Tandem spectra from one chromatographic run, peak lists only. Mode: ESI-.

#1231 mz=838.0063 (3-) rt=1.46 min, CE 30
```text
(202.079 31%)
(203.087 24%)
(253.218 100%)
(283.241 28%)
(327.233 79%)
(408.656 19%)
(409.321 30%)
(409.986 35%)
(410.651 40%)
(411.318 16%)
(426.989 30%)
(427.653 31%)
(428.319 40%)
(428.986 28%)
(489.488 19%)
(490.489 18%)
(515.989 26%)
(516.655 15%)
(516.991 21%)
(517.989 25%)
(544.492 19%)
(788.524 46%)
```

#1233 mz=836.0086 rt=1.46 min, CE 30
```text
(92.928 12%)
(140.976 19%)
(142.974 17%)
(152.996 41%)
(202.079 91%)
(203.086 36%)
(223.001 20%)
(241.012 93%)
(253.219 26%)
(255.233 96%)
(281.249 100%)
(282.251 21%)
(283.265 30%)
(297.039 16%)
(391.225 34%)
(461.993 16%)
(462.991 14%)
(463.988 13%)
(488.491 20%)
(498.995 16%)
(514.997 12%)
(553.280 24%)
```

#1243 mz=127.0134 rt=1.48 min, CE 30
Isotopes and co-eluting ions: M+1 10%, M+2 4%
```text
(41.999 37%)
(72.943 26%)
(79.957 41%)
(82.030 24%)
(83.050 16%)
(84.021 20%)
(95.952 21%)
(99.994 24%)
(127.014 100%)
```

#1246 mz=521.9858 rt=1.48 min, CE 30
```text
(61.058 4%)
(61.988 17%)
(78.959 4%)
(96.960 5%)
(142.973 5%)
(152.996 7%)
(163.113 66%)
(164.117 8%)
(202.079 100%)
(203.086 41%)
(281.249 5%)
(477.396 14%)
(478.406 6%)
```

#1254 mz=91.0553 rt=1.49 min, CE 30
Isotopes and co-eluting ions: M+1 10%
```text
(65.015 94%)
(73.896 57%)
(91.056 100%)
```

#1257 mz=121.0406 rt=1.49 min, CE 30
```text
(41.015 10%)
(41.999 5%)
(61.988 32%)
(66.010 6%)
(79.957 100%)
(81.953 6%)
(89.966 8%)
(93.021 48%)
```

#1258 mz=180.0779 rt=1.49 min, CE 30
```text
(112.961 12%)
(135.971 12%)
(139.077 100%)
```

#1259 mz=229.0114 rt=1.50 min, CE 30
```text
(97.041 9%)
(202.079 100%)
(202.102 6%)
(203.086 45%)
(211.134 6%)
```

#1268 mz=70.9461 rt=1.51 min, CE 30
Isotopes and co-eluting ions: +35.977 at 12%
```text
(67.601 17%)
(70.946 100%)
```

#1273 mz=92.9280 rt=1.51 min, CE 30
```text
(65.014 3%)
(66.010 3%)
(92.928 100%)
```

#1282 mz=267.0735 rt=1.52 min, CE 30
```text
(96.960 4%)
(202.055 6%)
(202.079 100%)
(203.086 49%)
```

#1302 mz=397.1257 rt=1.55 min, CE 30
```text
(61.988 5%)
(202.055 6%)
(202.079 100%)
(203.086 49%)
(224.094 5%)
(242.104 8%)
(339.200 33%)
(340.203 5%)
(352.040 73%)
```

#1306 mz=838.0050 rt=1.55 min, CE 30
```text
(92.928 47%)
(94.925 36%)
(140.976 52%)
(142.973 57%)
(195.977 25%)
(202.079 100%)
(203.086 51%)
(253.217 92%)
(327.233 40%)
(409.986 25%)
(461.992 40%)
(462.989 53%)
(463.987 53%)
(464.986 45%)
(488.489 24%)
(489.491 42%)
(490.488 41%)
(491.488 31%)
(498.991 30%)
(499.654 24%)
(516.991 30%)
(517.989 28%)
```

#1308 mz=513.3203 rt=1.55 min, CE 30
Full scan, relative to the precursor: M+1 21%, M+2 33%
```text
(202.079 100%)
(203.086 45%)
```

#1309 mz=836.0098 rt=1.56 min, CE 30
```text
(92.928 11%)
(140.976 13%)
(152.996 13%)
(202.079 100%)
(203.086 43%)
(223.002 6%)
(241.012 23%)
(253.219 7%)
(255.233 21%)
(281.248 26%)
(283.265 10%)
(297.039 7%)
(391.227 10%)
(460.993 9%)
(461.994 10%)
(462.990 9%)
(488.491 13%)
(489.493 9%)
(490.491 8%)
(515.991 7%)
(516.993 7%)
(553.280 6%)
```

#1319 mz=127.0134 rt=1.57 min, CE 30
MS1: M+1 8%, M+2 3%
```text
(41.015 12%)
(41.999 24%)
(42.032 10%)
(72.943 27%)
(79.958 30%)
(82.030 21%)
(95.952 21%)
(98.036 13%)
(99.994 27%)
(127.014 100%)
```

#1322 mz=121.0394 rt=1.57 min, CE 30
```text
(41.015 5%)
(41.999 6%)
(61.988 37%)
(66.010 7%)
(79.957 100%)
(81.953 5%)
(89.966 6%)
(93.021 61%)
```

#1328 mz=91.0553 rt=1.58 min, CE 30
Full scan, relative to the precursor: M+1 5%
```text
(90.009 100%)
(91.030 42%)
(91.056 42%)
```

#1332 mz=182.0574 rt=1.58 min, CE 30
```text
(80.965 5%)
(112.961 13%)
(135.971 15%)
(139.076 100%)
```

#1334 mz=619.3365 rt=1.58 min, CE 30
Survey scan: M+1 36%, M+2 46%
```text
(99.009 100%)
(202.079 75%)
(203.086 31%)
(583.359 7%)
```

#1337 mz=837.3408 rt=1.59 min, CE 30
```text
(92.928 16%)
(140.976 15%)
(142.972 11%)
(195.977 7%)
(202.079 100%)
(203.086 40%)
(253.217 11%)
(281.250 9%)
(409.989 7%)
(461.992 12%)
(462.988 17%)
(463.984 11%)
(464.988 7%)
(487.495 6%)
(488.492 7%)
(489.493 11%)
(490.490 11%)
(491.489 9%)
(498.327 8%)
(498.989 7%)
(515.994 10%)
(516.993 8%)
```

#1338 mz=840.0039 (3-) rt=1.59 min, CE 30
```text
(202.079 100%)
(203.087 58%)
(253.218 62%)
(255.232 41%)
(257.229 7%)
(281.249 36%)
(283.243 31%)
(301.217 76%)
(327.233 88%)
(329.250 30%)
(392.985 8%)
(411.318 7%)
(427.658 12%)
(428.321 7%)
(428.983 7%)
(429.650 8%)
(480.312 13%)
(491.490 7%)
(506.329 11%)
(517.993 7%)
(598.494 8%)
(790.539 67%)
```

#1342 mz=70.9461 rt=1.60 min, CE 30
```text
(44.327 16%)
(46.402 16%)
(60.613 21%)
(70.946 100%)
```

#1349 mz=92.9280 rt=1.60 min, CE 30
```text
(65.014 3%)
(66.010 3%)
(92.928 100%)
```

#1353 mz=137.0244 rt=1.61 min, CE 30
```text
(109.942 100%)
(110.946 6%)
(111.937 90%)
```

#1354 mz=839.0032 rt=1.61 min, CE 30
```text
(92.928 18%)
(94.925 14%)
(140.976 12%)
(142.974 11%)
(144.969 6%)
(195.977 8%)
(202.079 100%)
(203.086 56%)
(253.218 27%)
(327.235 15%)
(409.989 6%)
(410.987 7%)
(461.995 7%)
(462.990 7%)
(463.988 10%)
(464.988 7%)
(483.320 6%)
(489.492 9%)
(490.488 13%)
(491.487 11%)
(492.489 7%)
(517.992 11%)
```

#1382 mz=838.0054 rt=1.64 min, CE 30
```text
(92.928 17%)
(94.925 16%)
(140.976 17%)
(142.973 17%)
(195.977 9%)
(202.079 100%)
(203.086 46%)
(253.218 24%)
(327.234 10%)
(436.490 8%)
(461.993 8%)
(462.989 16%)
(463.984 14%)
(464.987 11%)
(488.493 10%)
(489.490 12%)
(490.489 14%)
(498.326 8%)
(498.989 12%)
(499.657 10%)
(515.993 8%)
(517.993 11%)
```

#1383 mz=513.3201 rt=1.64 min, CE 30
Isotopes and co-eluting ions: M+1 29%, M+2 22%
```text
(179.036 4%)
(202.079 100%)
(203.086 54%)
```

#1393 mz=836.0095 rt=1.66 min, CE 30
```text
(92.928 16%)
(140.976 16%)
(142.974 9%)
(152.997 7%)
(195.977 8%)
(202.079 100%)
(203.086 50%)
(241.012 14%)
(255.234 9%)
(281.248 14%)
(283.266 8%)
(435.491 10%)
(436.490 9%)
(461.994 12%)
(462.988 10%)
(463.990 11%)
(488.493 10%)
(489.490 15%)
(490.491 8%)
(498.327 8%)
(514.993 7%)
(515.993 11%)
```

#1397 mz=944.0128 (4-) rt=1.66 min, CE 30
```text
(202.079 100%)
(203.087 63%)
(498.993 23%)
(640.339 24%)
(640.997 41%)
(641.666 40%)
(657.339 19%)
(658.004 34%)
(658.669 39%)
(659.333 33%)
(659.999 33%)
(660.675 24%)
(675.677 20%)
(676.336 41%)
(677.003 28%)
(678.332 19%)
(692.675 19%)
(693.342 25%)
(693.998 53%)
(694.667 39%)
(695.334 47%)
(696.005 26%)
```

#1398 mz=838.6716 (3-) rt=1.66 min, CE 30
```text
(202.079 100%)
(203.087 55%)
(253.217 65%)
(283.243 16%)
(327.232 42%)
(409.318 11%)
(409.985 26%)
(410.652 13%)
(411.318 15%)
(427.651 22%)
(428.320 20%)
(428.990 11%)
(462.995 13%)
(478.293 11%)
(489.491 13%)
(499.659 16%)
(516.993 18%)
(517.328 11%)
(517.992 17%)
(569.994 10%)
(788.519 23%)
(789.531 10%)
```

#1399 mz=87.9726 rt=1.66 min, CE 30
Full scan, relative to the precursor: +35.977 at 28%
```text
(41.003 100%)
(43.019 70%)
(70.946 84%)
```

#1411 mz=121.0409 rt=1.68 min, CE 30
```text
(61.988 59%)
(66.010 6%)
(79.957 100%)
(81.953 4%)
(89.965 7%)
(93.021 44%)
```

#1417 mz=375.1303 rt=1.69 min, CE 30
```text
(78.959 4%)
(202.079 100%)
(203.086 45%)
(226.997 10%)
(296.161 4%)
```

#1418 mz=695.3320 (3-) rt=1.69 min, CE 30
```text
(202.079 100%)
(202.102 6%)
(203.086 43%)
(355.987 7%)
(356.981 4%)
(357.983 5%)
(381.489 5%)
(382.485 11%)
(383.487 9%)
(408.988 7%)
(409.987 12%)
(410.989 4%)
(434.488 6%)
(435.493 10%)
(436.490 13%)
(437.484 5%)
(461.993 13%)
(462.990 11%)
(463.991 7%)
(464.990 7%)
(490.493 6%)
(516.997 5%)
```

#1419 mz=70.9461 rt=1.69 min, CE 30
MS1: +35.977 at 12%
```text
(41.485 20%)
(70.946 100%)
```

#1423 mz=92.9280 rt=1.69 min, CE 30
```text
(65.014 3%)
(66.010 2%)
(92.928 100%)
```

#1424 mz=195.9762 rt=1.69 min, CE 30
```text
(70.946 5%)
(72.943 5%)
(125.016 100%)
(152.027 32%)
```

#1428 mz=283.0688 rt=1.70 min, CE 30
```text
(202.079 100%)
(203.086 41%)
```

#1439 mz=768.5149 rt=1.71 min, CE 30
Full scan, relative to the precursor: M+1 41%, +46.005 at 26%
```text
(168.043 5%)
(202.079 8%)
(227.202 9%)
(253.218 100%)
(254.221 31%)
(255.233 43%)
(256.237 13%)
(281.249 18%)
(282.252 6%)
(480.308 4%)
```

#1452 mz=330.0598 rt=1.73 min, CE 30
```text
(202.079 100%)
(203.085 43%)
```

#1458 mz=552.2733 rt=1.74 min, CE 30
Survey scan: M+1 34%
```text
(59.014 8%)
(72.943 4%)
(78.959 12%)
(140.012 35%)
(140.976 4%)
(142.973 4%)
(193.979 4%)
(195.978 4%)
(196.038 15%)
(202.079 100%)
(202.102 6%)
(203.086 49%)
(229.197 10%)
(242.044 15%)
(283.243 28%)
(303.981 5%)
(327.232 38%)
```

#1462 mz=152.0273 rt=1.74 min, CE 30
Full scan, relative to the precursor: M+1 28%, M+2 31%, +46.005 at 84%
```text
(41.999 35%)
(74.007 100%)
(80.965 66%)
(94.926 27%)
(124.041 40%)
(143.064 22%)
```

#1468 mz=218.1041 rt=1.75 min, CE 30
```text
(137.986 5%)
(201.070 5%)
(202.079 100%)
(203.086 43%)
```

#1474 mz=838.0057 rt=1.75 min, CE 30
```text
(92.928 23%)
(94.925 12%)
(108.902 19%)
(140.976 13%)
(142.973 15%)
(195.976 11%)
(202.079 100%)
(203.086 42%)
(253.217 38%)
(327.232 14%)
(436.490 9%)
(437.485 8%)
(461.998 9%)
(462.988 18%)
(463.988 14%)
(464.989 10%)
(480.659 8%)
(489.487 14%)
(490.489 16%)
(491.490 10%)
(515.994 9%)
(517.992 10%)
```

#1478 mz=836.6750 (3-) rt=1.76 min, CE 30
```text
(202.079 100%)
(203.086 60%)
(408.655 15%)
(409.320 13%)
(409.988 22%)
(425.657 12%)
(426.320 24%)
(426.990 21%)
(427.652 23%)
(428.320 19%)
(428.991 10%)
(443.993 12%)
(462.993 10%)
(488.494 12%)
(489.493 14%)
(498.324 13%)
(514.993 9%)
(515.995 20%)
(516.992 13%)
(517.992 17%)
(543.493 13%)
(551.331 9%)
```

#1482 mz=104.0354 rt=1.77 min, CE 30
```text
(44.966 29%)
(45.185 32%)
(57.523 34%)
(60.009 100%)
```

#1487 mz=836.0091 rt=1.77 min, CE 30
```text
(92.928 27%)
(140.976 18%)
(142.973 13%)
(195.977 8%)
(202.079 100%)
(203.086 46%)
(281.249 11%)
(283.265 9%)
(355.986 7%)
(436.492 8%)
(460.992 9%)
(461.992 13%)
(462.989 15%)
(463.987 9%)
(487.494 7%)
(488.494 8%)
(489.492 12%)
(497.660 8%)
(498.993 6%)
(514.997 8%)
(515.996 10%)
(516.991 6%)
```

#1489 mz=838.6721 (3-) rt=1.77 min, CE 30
```text
(202.079 100%)
(203.086 56%)
(253.217 60%)
(283.244 16%)
(301.218 12%)
(327.234 38%)
(409.322 13%)
(409.988 21%)
(410.654 18%)
(411.982 11%)
(428.321 18%)
(428.987 17%)
(445.989 11%)
(478.295 11%)
(491.486 10%)
(498.994 14%)
(499.654 10%)
(516.995 12%)
(517.990 12%)
(518.982 9%)
(788.525 20%)
(789.534 11%)
```

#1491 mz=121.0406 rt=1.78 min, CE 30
```text
(41.999 4%)
(61.988 82%)
(66.010 8%)
(79.030 4%)
(79.957 100%)
(81.953 5%)
(89.965 8%)
(93.021 53%)
```

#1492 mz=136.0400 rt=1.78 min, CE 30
```text
(109.942 100%)
```

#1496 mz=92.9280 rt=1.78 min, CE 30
```text
(65.014 1%)
(92.928 100%)
```

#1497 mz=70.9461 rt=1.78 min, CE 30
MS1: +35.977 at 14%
```text
(54.286 14%)
(62.670 14%)
(70.946 100%)
```

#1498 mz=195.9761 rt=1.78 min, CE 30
```text
(125.016 100%)
(152.027 29%)
```

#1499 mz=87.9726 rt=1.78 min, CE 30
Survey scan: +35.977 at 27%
```text
(41.003 58%)
(43.019 100%)
(52.980 49%)
(70.946 72%)
```

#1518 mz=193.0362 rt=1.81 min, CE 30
```text
(64.911 27%)
(70.946 83%)
(80.014 25%)
(85.041 100%)
(87.973 52%)
(97.041 83%)
(98.061 33%)
(110.036 56%)
(113.036 72%)
(130.042 26%)
(139.051 70%)
(166.063 91%)
```

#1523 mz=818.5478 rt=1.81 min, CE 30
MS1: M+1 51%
```text
(168.043 6%)
(202.079 25%)
(203.086 11%)
(253.217 6%)
(255.233 12%)
(277.217 15%)
(278.220 4%)
(279.233 100%)
(280.236 10%)
(281.249 55%)
(282.252 7%)
(303.233 13%)
(304.237 5%)
(305.249 16%)
(506.328 5%)
```

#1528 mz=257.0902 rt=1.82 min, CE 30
```text
(96.960 7%)
(202.021 15%)
(202.079 100%)
(202.102 5%)
(203.087 46%)
(210.992 6%)
```

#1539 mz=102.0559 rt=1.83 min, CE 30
```text
(41.406 40%)
(47.385 58%)
(47.857 40%)
(54.639 42%)
(59.014 75%)
(66.243 41%)
(73.041 100%)
(77.288 40%)
(79.166 45%)
```

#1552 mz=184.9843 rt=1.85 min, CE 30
```text
(41.999 13%)
(97.066 15%)
(114.958 31%)
(118.993 21%)
(135.945 100%)
(140.081 31%)
(157.039 12%)
(184.985 15%)
```

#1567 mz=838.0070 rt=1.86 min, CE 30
```text
(92.928 17%)
(94.925 14%)
(108.902 17%)
(140.976 20%)
(142.973 20%)
(195.977 11%)
(202.079 100%)
(203.086 49%)
(253.218 20%)
(436.488 11%)
(437.490 11%)
(461.993 10%)
(462.986 14%)
(463.985 17%)
(464.989 13%)
(489.489 9%)
(490.487 19%)
(491.487 10%)
(498.325 9%)
(500.323 10%)
(515.996 9%)
(516.994 9%)
```

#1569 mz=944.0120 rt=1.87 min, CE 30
```text
(135.945 21%)
(184.938 17%)
(202.079 100%)
(203.087 46%)
(498.324 11%)
(499.654 11%)
(515.325 12%)
(515.991 16%)
(516.652 14%)
(516.985 11%)
(517.325 13%)
(534.327 10%)
(534.996 10%)
(551.324 20%)
(551.993 40%)
(552.658 27%)
(553.330 10%)
(570.327 9%)
(570.993 10%)
(587.333 11%)
(587.994 12%)
(605.670 11%)
```

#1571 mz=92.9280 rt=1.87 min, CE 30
```text
(65.015 1%)
(66.010 1%)
(92.928 100%)
```

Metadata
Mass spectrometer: Thermo Orbitrap Exploris 120
This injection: run type: pooled QC; chromatography: HILIC; ACQUITY UPLC BEH Amide (150 x 2.1 mm, 1.7 μm); material: Tumor cells
Dataset: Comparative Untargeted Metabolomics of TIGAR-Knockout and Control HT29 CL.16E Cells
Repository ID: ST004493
